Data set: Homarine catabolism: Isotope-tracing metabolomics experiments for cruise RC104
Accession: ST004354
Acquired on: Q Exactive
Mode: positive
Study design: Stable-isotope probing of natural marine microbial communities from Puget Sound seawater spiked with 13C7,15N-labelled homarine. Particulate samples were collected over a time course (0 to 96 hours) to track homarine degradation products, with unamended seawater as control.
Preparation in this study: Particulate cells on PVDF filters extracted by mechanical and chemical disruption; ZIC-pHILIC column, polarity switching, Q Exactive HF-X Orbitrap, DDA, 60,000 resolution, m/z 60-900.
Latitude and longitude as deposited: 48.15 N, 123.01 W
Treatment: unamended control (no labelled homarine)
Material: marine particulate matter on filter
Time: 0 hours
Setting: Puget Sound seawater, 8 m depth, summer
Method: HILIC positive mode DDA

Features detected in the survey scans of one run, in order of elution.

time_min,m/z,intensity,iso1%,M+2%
19.80,156.982,1.7e4,-,-
19.80,122.688,8.8e3,-,-
19.80,213.281,7.1e3,-,-
19.80,325.960,6.7e3,-,-
19.80,274.274,6.6e3,-,-
19.80,214.971,6.3e3,-,-
19.80,90.055,6.1e3,-,-
19.82,329.964,8.4e3,-,-
19.82,254.999,7.0e3,-,-
19.82,242.995,6.6e3,-,-
19.82,224.037,6.3e3,-,-
19.84,165.064,3.1e4,-,-
19.84,230.084,7.2e3,-,-
19.84,109.076,5.8e3,-,-
19.87,186.036,7.7e3,-,-
19.87,243.206,6.4e3,-,-
19.87,165.051,5.9e3,-,-
19.89,142.048,1.1e4,-,-
19.89,123.055,8.4e3,-,-
19.89,145.934,7.7e3,-,-
19.89,81.521,7.1e3,-,-
19.89,180.073,7.0e3,-,-
19.89,99.971,6.8e3,-,-
19.89,88.087,6.3e3,-,-
19.89,144.031,5.9e3,-,-
19.89,305.956,5.9e3,-,-
19.89,112.076,5.9e3,-,-
19.89,243.016,5.8e3,-,-
19.91,374.962,8.7e3,-,-
19.91,238.926,7.2e3,-,-
19.91,311.955,6.5e3,-,-
19.91,226.053,6.3e3,-,-
19.94,145.019,1.0e4,-,-
19.94,104.908,7.6e3,-,-
19.94,415.981,7.4e3,-,-
19.94,358.201,7.2e3,-,-
19.94,128.071,6.3e3,-,-
19.96,77.039,1.2e4,-,-
19.96,136.950,9.4e3,-,-
19.96,167.061,6.5e3,-,-
19.96,289.000,6.3e3,-,-
19.99,100.051,7.9e3,-,-
19.99,178.014,7.8e3,-,-
19.99,647.883,6.0e3,-,-
19.99,142.123,5.8e3,-,-
20.01,196.975,8.4e3,-,-
20.01,252.144,7.3e3,-,-
20.01,304.993,7.2e3,-,-
20.01,355.368,6.1e3,-,-
20.01,83.018,5.8e3,-,-
20.03,132.102,8.6e3,-,-
20.03,315.004,6.4e3,-,-
20.03,158.986,5.8e3,-,-
20.06,166.073,7.0e3,-,-
20.06,168.050,7.0e3,-,-
20.06,152.128,6.9e3,-,-
20.06,179.064,6.1e3,-,-
20.06,128.107,5.8e3,-,-
20.08,183.032,8.3e3,-,-
20.08,498.914,8.1e3,-,-
20.08,234.133,6.9e3,-,-
20.08,242.996,6.4e3,-,-
20.11,144.927,7.0e3,-,-
20.11,175.123,6.0e3,-,-
20.11,124.097,5.8e3,-,-
20.13,142.048,1.4e4,-,-
20.13,195.088,8.3e3,-,-
20.13,174.993,6.8e3,-,-
20.13,123.066,6.2e3,-,-
20.15,346.950,1.5e4,-,-
20.15,241.982,6.6e3,-,-
20.15,558.917,6.1e3,-,-
20.18,136.971,1.0e4,-,-
20.18,154.086,5.8e3,-,-
20.20,253.952,7.8e3,-,-
20.20,123.394,7.7e3,-,-
20.20,100.051,6.3e3,-,-
20.20,232.113,6.1e3,-,-
20.23,118.123,7.7e3,-,-
20.25,226.053,6.9e3,-,-
20.25,214.971,6.5e3,-,-
20.30,502.914,7.9e3,-,-
20.30,389.905,7.0e3,-,-
20.30,512.894,6.2e3,-,-
20.32,253.965,3.6e4,-,-
20.32,238.988,3.4e4,-,-
20.32,216.094,1.8e4,-,-
20.32,273.253,1.4e4,-,-
20.32,202.918,8.4e3,-,-
20.32,145.934,6.7e3,-,-
20.32,420.331,5.9e3,-,-
20.34,99.971,6.2e3,-,-
20.34,252.931,6.2e3,-,-
20.37,352.980,1.5e4,-,-
20.37,288.924,7.0e3,-,-
20.37,311.955,6.2e3,-,-
20.37,308.990,5.8e3,-,-
20.39,290.269,6.0e3,-,-
20.39,305.936,5.8e3,-,-
20.44,122.688,8.6e3,-,-
